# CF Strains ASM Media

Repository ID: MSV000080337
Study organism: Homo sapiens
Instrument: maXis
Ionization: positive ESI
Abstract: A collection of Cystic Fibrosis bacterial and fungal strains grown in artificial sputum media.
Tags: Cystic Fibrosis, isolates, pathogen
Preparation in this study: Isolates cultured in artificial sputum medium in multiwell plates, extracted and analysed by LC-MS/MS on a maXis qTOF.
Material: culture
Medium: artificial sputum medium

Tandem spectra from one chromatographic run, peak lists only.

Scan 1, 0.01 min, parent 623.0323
623.0328 | 95
603.0452 | 7
558.0140 | 23
541.0068 | 13
540.0053 | 100
477.9885 | 27
475.9934 | 29
457.9814 | 7
455.9866 | 11
415.9721 | 12
414.0195 | 8
413.9795 | 15
393.9701 | 13
373.9650 | 7
353.9582 | 13
331.9548 | 9
329.9679 | 7
290.9235 | 8
289.9398 | 15
287.9472 | 7
262.0645 | 6
125.9909 | 6

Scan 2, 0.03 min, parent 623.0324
623.0323 | 100
559.0171 | 8
558.0172 | 33
541.0095 | 14
540.0047 | 99
478.9860 | 11
477.9886 | 54
475.9926 | 39
457.9796 | 9
455.9906 | 18
415.9743 | 19
413.9745 | 20
395.9633 | 11
393.9712 | 18
371.9668 | 10
351.9591 | 10
331.9530 | 19
289.9447 | 10
274.9341 | 10
269.9355 | 14
247.9346 | 8
125.9932 | 16

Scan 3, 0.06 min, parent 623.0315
623.0320 | 100
559.0226 | 8
558.0149 | 56
541.0076 | 9
540.0068 | 92
478.9841 | 8
477.9905 | 39
475.9903 | 18
457.9780 | 9
455.9859 | 29
415.9696 | 28
413.9783 | 11
395.9651 | 9
393.9712 | 36
352.9456 | 8
351.9579 | 16
333.9451 | 9
331.9550 | 11
290.9292 | 11
289.9424 | 15
248.9176 | 8
125.9904 | 11

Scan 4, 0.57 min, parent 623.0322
623.0311 | 68
558.0167 | 49
541.0096 | 11
540.0073 | 100
477.9886 | 32
475.9926 | 31
457.9825 | 7
455.9855 | 28
415.9727 | 15
413.9788 | 8
411.9865 | 9
393.9710 | 17
353.9523 | 7
351.9591 | 7
331.9519 | 24
329.9727 | 7
310.9978 | 7
274.9311 | 10
266.9271 | 7
228.9737 | 7
227.9582 | 6
125.9913 | 14

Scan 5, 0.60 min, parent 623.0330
623.0331 | 100
558.0191 | 37
541.0081 | 10
540.0057 | 92
478.9855 | 8
477.9903 | 37
475.9993 | 18
455.9899 | 19
416.9628 | 16
415.9720 | 22
413.9836 | 11
393.9680 | 19
351.9621 | 20
349.9587 | 7
331.9542 | 12
329.9556 | 7
309.9518 | 7
290.9265 | 7
289.9448 | 12
269.9386 | 8
246.9146 | 7
125.9912 | 12

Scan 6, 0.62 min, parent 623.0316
623.0322 | 87
558.0159 | 26
541.0061 | 13
540.0052 | 100
522.0849 | 5
477.9917 | 43
475.9985 | 11
457.9818 | 6
455.9854 | 27
415.9698 | 7
413.9771 | 18
393.9703 | 17
354.9370 | 7
351.9623 | 10
331.9584 | 8
309.9496 | 5
291.9372 | 6
287.9494 | 9
274.9333 | 6
269.9377 | 13
248.9177 | 7
123.9930 | 6

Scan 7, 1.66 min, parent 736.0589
645.0055 | 34
644.0082 | 100
643.3378 | 11
610.8496 | 8
589.7421 | 13
586.8058 | 15
585.7614 | 11
572.7484 | 9
563.7639 | 8
556.7298 | 10
546.7748 | 12
531.8275 | 14
528.8154 | 11
502.8484 | 12
478.0044 | 10
446.8170 | 8
404.8653 | 8
307.9567 | 13
254.8171 | 7
157.0405 | 10
116.0604 | 11
115.0369 | 9

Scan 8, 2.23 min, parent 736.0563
646.0144 | 8
645.0391 | 7
645.0003 | 11
644.7040 | 11
644.0802 | 12
644.0076 | 100
624.9808 | 9
578.7718 | 6
566.7974 | 6
563.0884 | 6
561.3586 | 8
559.2130 | 10
554.9340 | 8
543.9285 | 8
540.9608 | 6
538.7853 | 6
518.8374 | 6
460.8542 | 7
346.1210 | 6
249.0555 | 7
116.9227 | 9
115.0383 | 18

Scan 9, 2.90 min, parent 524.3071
431.7679 | 11
342.1662 | 17
329.1016 | 10
314.1700 | 100
298.1254 | 11
254.1160 | 11
245.1129 | 35
227.1032 | 10
221.0952 | 13
218.1236 | 18
217.1186 | 48
211.1410 | 19
209.0276 | 11
195.1148 | 11
187.1074 | 12
183.1479 | 26
181.0964 | 10
171.0816 | 11
127.0869 | 10
126.0645 | 12
122.0681 | 10
115.0218 | 10

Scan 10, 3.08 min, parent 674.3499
586.2519 | 11
548.3235 | 14
532.1906 | 13
529.7159 | 11
519.7800 | 11
506.2505 | 13
504.2427 | 19
488.4916 | 11
407.1887 | 25
359.1500 | 11
355.2862 | 11
355.1027 | 12
341.1026 | 11
246.1342 | 12
244.1295 | 100
242.1152 | 14
230.0818 | 12
198.1234 | 11
187.1084 | 13
172.1155 | 11
147.0716 | 15
86.0624 | 14

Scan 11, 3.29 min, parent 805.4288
805.4290 | 100
769.4118 | 23
593.2792 | 30
587.3040 | 27
575.2609 | 36
540.2310 | 24
486.2640 | 20
478.2481 | 26
460.2311 | 39
456.2086 | 22
430.2410 | 20
429.2310 | 28
375.1531 | 20
359.1946 | 25
347.1544 | 22
328.1913 | 32
257.1196 | 22
217.0809 | 25
213.1571 | 25
185.1677 | 34
171.0688 | 21
86.0953 | 22

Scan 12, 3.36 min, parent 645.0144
645.0128 | 61
642.3550 | 69
571.2983 | 42
513.0541 | 44
503.8518 | 37
490.6911 | 42
483.0854 | 40
473.2529 | 44
472.2372 | 100
470.2220 | 36
458.2427 | 41
424.6646 | 42
424.0953 | 40
344.1789 | 40
319.1320 | 37
281.2215 | 47
229.1560 | 55
191.1189 | 40
175.1699 | 49
171.1104 | 38
131.0751 | 42
101.0716 | 40

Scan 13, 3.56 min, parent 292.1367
275.1408 | 9
259.0932 | 9
233.1130 | 9
229.1405 | 18
228.1359 | 42
227.0225 | 13
226.1236 | 9
198.0926 | 9
187.0864 | 9
186.0891 | 29
185.0778 | 16
184.0781 | 10
177.0427 | 14
175.1145 | 9
173.0861 | 9
172.0770 | 100
171.0661 | 14
170.0692 | 10
160.0703 | 10
159.0680 | 83
146.0570 | 11
130.0710 | 9

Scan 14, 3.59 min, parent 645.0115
645.0179 | 100
643.2738 | 64
630.1655 | 66
572.8909 | 68
553.0678 | 62
531.2682 | 90
476.2153 | 62
417.2173 | 85
397.2695 | 66
347.1206 | 71
326.2126 | 90
307.9392 | 65
231.0991 | 74
199.1741 | 64
187.1302 | 68
187.0704 | 65
175.0777 | 73
173.0897 | 69
172.1077 | 74
169.1425 | 66
162.0570 | 81
70.0175 | 70

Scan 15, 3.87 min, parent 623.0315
623.0314 | 100
559.0118 | 9
558.0188 | 26
541.0082 | 13
540.0022 | 90
477.9879 | 49
475.9926 | 20
457.9868 | 16
456.0350 | 10
455.9894 | 14
415.9743 | 13
413.9749 | 14
411.9907 | 13
405.2065 | 10
395.9648 | 10
393.9696 | 25
352.9436 | 9
351.9580 | 10
331.9519 | 12
329.9661 | 9
311.9463 | 10
126.0001 | 10

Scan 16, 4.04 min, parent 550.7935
399.2021 | 20
384.7078 | 18
371.1940 | 18
360.2011 | 26
338.9988 | 22
337.2209 | 19
333.9523 | 20
321.2877 | 17
284.1628 | 19
263.1398 | 35
252.1356 | 25
249.0277 | 18
236.1398 | 17
230.1145 | 100
217.1351 | 30
204.0487 | 19
167.8009 | 18
148.9615 | 20
143.1171 | 19
136.0797 | 29
112.0840 | 16
91.0567 | 22

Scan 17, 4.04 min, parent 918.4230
918.4312 | 62
916.5327 | 64
905.4810 | 64
879.4059 | 61
807.8674 | 58
728.2278 | 68
710.9086 | 57
694.5311 | 62
661.2697 | 76
607.2651 | 69
587.8274 | 64
571.7880 | 76
461.1966 | 52
390.7199 | 56
337.1987 | 60
323.1575 | 62
271.1494 | 100
257.0114 | 54
242.1557 | 63
204.0799 | 52
106.0599 | 69
86.1012 | 89

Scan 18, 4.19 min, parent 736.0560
648.3462 | 9
646.0026 | 8
645.0885 | 9
645.0106 | 26
644.0086 | 100
639.2954 | 8
522.3122 | 8
449.2363 | 9
417.2376 | 10
413.1628 | 9
394.8800 | 9
358.1623 | 8
356.1112 | 8
296.8983 | 8
267.0958 | 8
254.7888 | 9
212.1172 | 8
205.1005 | 9
204.0968 | 8
116.0732 | 10
115.0360 | 18
87.0964 | 8

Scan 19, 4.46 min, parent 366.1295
364.1344 | 15
333.0902 | 35
289.1028 | 25
259.0703 | 22
249.0938 | 15
239.0472 | 18
217.0656 | 18
202.0712 | 19
201.0644 | 41
200.0502 | 15
185.0765 | 17
173.0641 | 35
163.0877 | 23
162.0417 | 15
160.0425 | 100
123.0298 | 19
115.0212 | 24
114.0369 | 54
111.8441 | 17
106.0660 | 40
99.0611 | 16
99.0473 | 17

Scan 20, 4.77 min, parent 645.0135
645.0195 | 100
643.3401 | 75
591.9351 | 59
570.1056 | 69
552.6840 | 62
549.9489 | 53
514.9508 | 56
503.8512 | 55
503.7709 | 78
484.9128 | 56
478.8343 | 61
475.9330 | 65
409.2081 | 56
391.1713 | 72
387.2222 | 56
368.8608 | 56
295.0786 | 59
289.1636 | 62
274.9956 | 71
273.1823 | 60
200.0558 | 68
142.1199 | 66

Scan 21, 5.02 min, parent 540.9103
540.9154 | 100
538.9105 | 32
525.2192 | 11
500.9556 | 11
485.2460 | 15
382.9006 | 14
381.0261 | 20
379.0306 | 15
360.8572 | 13
355.9457 | 11
354.9419 | 42
353.9456 | 19
352.9497 | 29
352.9073 | 13
327.9455 | 14
318.9828 | 12
290.0367 | 15
275.0255 | 12
254.2526 | 12
214.0847 | 15
202.9524 | 12
153.0038 | 12

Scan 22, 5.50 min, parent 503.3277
503.3212 | 10
489.1821 | 10
373.1882 | 11
367.0337 | 10
341.3416 | 10
338.8488 | 12
319.0078 | 12
283.1182 | 11
260.1640 | 43
257.0019 | 13
248.9650 | 14
246.1813 | 11
245.1705 | 16
244.1684 | 100
234.1189 | 10
208.1409 | 11
195.0161 | 11
180.1457 | 12
174.8517 | 10
161.0591 | 14
157.0356 | 10
123.0408 | 13

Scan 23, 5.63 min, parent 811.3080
777.3396 | 5
772.9508 | 5
718.9711 | 7
603.3116 | 5
569.3801 | 5
546.8397 | 5
545.1072 | 9
464.0394 | 6
460.3427 | 5
428.1306 | 7
427.1367 | 14
426.1389 | 29
425.3323 | 6
425.1361 | 100
422.2223 | 6
416.2636 | 6
409.1614 | 10
278.0601 | 5
268.1269 | 6
162.9845 | 6
137.0543 | 7
131.0044 | 5

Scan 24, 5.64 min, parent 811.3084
708.4193 | 5
663.0187 | 5
626.3688 | 5
541.2481 | 6
479.1088 | 5
427.1373 | 11
426.1366 | 19
425.3079 | 6
425.1360 | 100
425.0374 | 5
410.1621 | 6
409.1612 | 24
377.0611 | 5
373.1572 | 5
330.0837 | 5
309.8678 | 5
304.9500 | 7
206.9952 | 6
197.0812 | 5
164.9241 | 6
157.1351 | 5
133.9675 | 6

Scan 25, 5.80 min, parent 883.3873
793.9155 | 6
792.0514 | 8
774.1672 | 6
679.9966 | 7
627.0804 | 7
586.8875 | 8
528.1023 | 13
455.1958 | 7
454.1889 | 29
453.2675 | 16
453.1870 | 100
453.0869 | 8
449.0593 | 7
429.9446 | 6
377.0111 | 7
358.0268 | 6
301.1124 | 9
284.0118 | 7
275.1145 | 6
210.1272 | 7
208.0002 | 8
203.1069 | 6

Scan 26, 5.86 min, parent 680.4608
680.4638 | 100
622.0449 | 26
622.0114 | 24
597.3112 | 26
575.0482 | 19
532.9832 | 20
507.0694 | 20
493.6986 | 22
493.2791 | 23
486.0344 | 22
458.8981 | 21
420.5167 | 22
369.2086 | 22
368.8535 | 21
366.9357 | 32
296.8777 | 19
245.1435 | 20
204.0826 | 18
148.0651 | 24
136.9263 | 21
136.1204 | 21
133.9720 | 21

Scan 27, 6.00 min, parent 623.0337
623.0308 | 100
602.0266 | 10
558.0159 | 37
540.9990 | 12
540.0085 | 74
495.9880 | 9
478.9972 | 15
477.9908 | 34
477.1317 | 10
475.9953 | 13
455.9869 | 26
434.0686 | 12
415.9789 | 15
413.9725 | 19
393.9689 | 27
351.9582 | 12
331.9490 | 16
309.9526 | 11
290.0043 | 15
289.9524 | 10
274.9237 | 11
168.0019 | 12

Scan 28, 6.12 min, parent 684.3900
553.1195 | 7
511.1288 | 8
475.2184 | 7
469.3820 | 8
439.1898 | 7
438.1962 | 22
437.1889 | 21
411.1371 | 8
331.1862 | 7
331.1428 | 7
309.0356 | 8
273.2155 | 8
272.1994 | 20
271.1879 | 30
270.2729 | 8
270.1862 | 100
269.1752 | 14
268.1689 | 21
192.0846 | 7
188.0697 | 7
159.0698 | 8
120.0822 | 7

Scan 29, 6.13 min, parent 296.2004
296.2018 | 27
294.1828 | 9
224.1118 | 11
214.1354 | 10
212.1075 | 10
198.0891 | 14
186.0889 | 14
185.0824 | 14
184.0755 | 99
173.0846 | 16
172.0739 | 65
170.0575 | 9
168.0805 | 29
167.0729 | 11
160.0701 | 13
159.0688 | 100
149.0294 | 10
126.9008 | 9
112.9866 | 9
98.9742 | 9
95.0507 | 11
92.9424 | 9

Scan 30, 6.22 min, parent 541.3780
437.1926 | 1
414.2062 | 1
274.2156 | 2
273.2040 | 17
272.2010 | 100
271.1879 | 11
270.1850 | 60
268.2798 | 1
248.8238 | 1
229.9644 | 1
201.9980 | 1
182.0906 | 1
180.8187 | 1
159.0623 | 1
156.0755 | 1
133.0947 | 1
126.9949 | 1
